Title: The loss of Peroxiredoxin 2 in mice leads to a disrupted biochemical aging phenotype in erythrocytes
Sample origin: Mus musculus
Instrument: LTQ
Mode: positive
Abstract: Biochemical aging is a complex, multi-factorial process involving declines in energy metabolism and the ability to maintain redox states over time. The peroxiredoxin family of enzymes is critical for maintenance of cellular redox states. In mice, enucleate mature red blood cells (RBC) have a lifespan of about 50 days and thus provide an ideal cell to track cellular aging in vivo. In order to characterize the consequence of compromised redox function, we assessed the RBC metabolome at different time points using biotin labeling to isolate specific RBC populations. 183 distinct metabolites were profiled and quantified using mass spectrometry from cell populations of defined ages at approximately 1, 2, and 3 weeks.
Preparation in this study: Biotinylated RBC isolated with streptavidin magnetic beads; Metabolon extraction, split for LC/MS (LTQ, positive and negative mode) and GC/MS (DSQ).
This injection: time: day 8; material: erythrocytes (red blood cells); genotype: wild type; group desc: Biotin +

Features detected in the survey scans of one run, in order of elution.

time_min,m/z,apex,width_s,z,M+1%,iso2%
6.33,336.0,2.3e4,8,-,-,-
6.33,290.1,2.2e4,10,-,-,-
6.33,363.5,2.2e4,2,1,40,-
6.33,379.8,1.1e4,4,-,-,-
6.33,377.5,9.8e3,2,-,-,-
6.33,358.1,9.2e3,6,-,-,-
6.33,444.0,7.1e3,4,-,-,-
6.34,323.2,3.6e4,10,-,-,-
6.34,313.0,3.3e4,16,-,-,-
6.34,295.8,3.2e4,4,-,-,-
6.34,230.1,3.2e4,10,-,-,-
6.34,286.1,2.6e4,10,-,-,-
6.34,288.0,2.6e4,7,-,-,-
6.34,804.2,2.3e4,3,-,-,-
6.34,250.0,1.7e4,18,-,-,-
6.34,468.9,1.3e4,8,-,-,-
6.34,327.9,1.1e4,6,-,-,-
6.34,482.3,7.7e3,2,-,-,-
6.35,427.1,2.8e4,7,-,-,-
6.35,273.1,2.4e4,15,-,-,-
6.35,160.2,2.3e4,12,-,-,-
6.35,235.1,2.2e4,17,-,-,-
6.35,293.1,2.1e4,8,-,-,-
6.35,403.2,1.6e4,7,-,-,-
6.35,361.8,9.5e3,4,-,-,-
6.35,819.0,9.1e3,4,-,-,-
6.35,464.0,8.2e3,2,-,-,-
6.35,245.2,5.6e4,8,-,-,-
6.35,409.5,4.1e4,6,-,-,-
6.35,412.7,3.1e4,7,-,-,-
6.35,390.4,2.6e4,4,-,-,-
6.35,259.2,2.2e4,14,-,-,-
6.35,418.3,2.1e4,3,-,-,-
6.35,317.1,1.9e4,17,-,-,-
6.35,415.0,1.5e4,7,-,-,-
6.35,238.1,1.4e4,10,-,-,-
6.35,361.0,1.3e4,3,-,-,-
6.35,365.9,9.3e3,4,-,-,-
6.35,445.1,9.3e3,5,-,-,-
6.35,447.0,8.8e3,4,-,-,-
